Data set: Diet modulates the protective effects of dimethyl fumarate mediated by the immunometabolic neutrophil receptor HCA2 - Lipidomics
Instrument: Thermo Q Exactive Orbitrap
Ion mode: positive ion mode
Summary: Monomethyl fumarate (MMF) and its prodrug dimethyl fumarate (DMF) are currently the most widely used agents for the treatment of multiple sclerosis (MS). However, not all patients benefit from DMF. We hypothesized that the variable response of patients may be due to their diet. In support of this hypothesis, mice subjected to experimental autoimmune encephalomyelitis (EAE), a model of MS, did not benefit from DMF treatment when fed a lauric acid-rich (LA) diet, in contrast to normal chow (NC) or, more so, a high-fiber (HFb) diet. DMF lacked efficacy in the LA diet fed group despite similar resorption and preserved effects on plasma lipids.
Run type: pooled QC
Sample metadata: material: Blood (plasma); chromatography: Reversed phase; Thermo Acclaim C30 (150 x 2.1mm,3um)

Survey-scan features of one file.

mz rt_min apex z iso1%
903.744 26.86 1.7e5 - -
369.352 27.13 6.9e5 1 28
695.575 27.13 6.9e5 1 56
876.803 27.13 5.7e5 1 51
874.788 27.13 4.9e5 1 57
690.620 27.13 4.7e5 - -
879.743 27.13 3.1e5 1 52
900.804 27.13 3.0e5 1 72
671.575 27.13 3.0e5 - -
898.789 27.13 2.7e5 1 61
881.759 27.13 2.6e5 1 62
872.772 27.13 2.5e5 - -
848.772 27.13 2.1e5 1 60
905.760 27.13 1.9e5 1 64
666.620 27.13 1.9e5 - -
903.745 27.13 1.8e5 1 54
695.574 28.79 5.4e5 1 52
876.802 28.79 5.1e5 1 55
874.787 28.79 3.4e5 1 61
369.352 28.79 3.1e5 1 28
881.758 28.79 3.0e5 1 64
898.788 28.79 2.4e5 - -
900.803 28.79 2.2e5 1 53
690.619 28.79 2.1e5 - -
879.742 28.79 2.1e5 1 55
872.772 28.79 1.9e5 - -
495.905 34.82 2.1e5 1 19
509.921 34.82 1.8e5 - -
493.499 36.05 1.9e5 - -
664.679 36.19 1.7e5 - -
577.575 36.21 1.8e5 1 50
520.528 36.30 2.7e5 1 43
608.617 36.32 2.9e5 - -
492.496 36.41 5.3e5 - -
524.523 36.41 4.5e5 - -
580.585 36.44 3.5e5 1 44
552.554 36.46 4.9e5 - -
464.465 36.50 5.6e5 1 39
525.526 36.50 1.8e5 - -
636.648 36.59 2.4e5 - -
553.557 36.59 2.1e5 - -
920.841 36.70 7.5e5 1 15
988.828 36.70 7.2e5 1 15
852.854 36.70 7.1e5 1 14
716.879 36.70 6.8e5 1 9
256.299 36.70 6.5e5 1 16
702.863 36.70 6.3e5 1 11
1056.816 36.70 6.3e5 1 16
566.888 36.70 6.1e5 1 9
634.876 36.70 5.9e5 1 12
784.866 36.70 5.9e5 - -
838.838 36.70 5.7e5 1 11
580.904 36.70 5.5e5 1 12
648.891 36.70 5.5e5 1 11
770.850 36.70 5.4e5 1 11
906.825 36.70 5.3e5 - -
1124.804 36.70 5.1e5 1 24
512.916 36.70 4.8e5 1 8
974.812 36.70 4.5e5 1 19
1042.800 36.70 4.5e5 - -
1070.833 36.70 4.1e5 1 21
934.858 36.70 3.9e5 1 18
1192.791 36.70 3.8e5 1 26
1110.788 36.70 3.6e5 1 17
1002.845 36.70 3.6e5 1 19
866.870 36.70 3.6e5 1 12
798.882 36.70 2.8e5 - -
1206.808 36.70 2.8e5 1 27
1260.779 36.70 2.8e5 1 32
1138.820 36.70 2.6e5 1 30
730.894 36.70 2.6e5 - -
1328.767 36.70 2.3e5 - -
1178.775 36.70 2.3e5 1 27
662.907 36.70 2.2e5 - -
594.920 36.70 2.0e5 - -
1274.796 36.70 2.0e5 1 40
954.835 36.70 1.8e5 - -
510.507 36.70 1.8e5 1 32
498.901 36.77 5.6e5 1 7
430.913 36.77 5.4e5 - -
444.929 36.77 5.0e5 - -
523.899 36.77 1.9e5 - -
458.945 36.77 1.8e5 - -
526.932 36.77 1.7e5 - -
411.094 36.81 2.2e5 - -
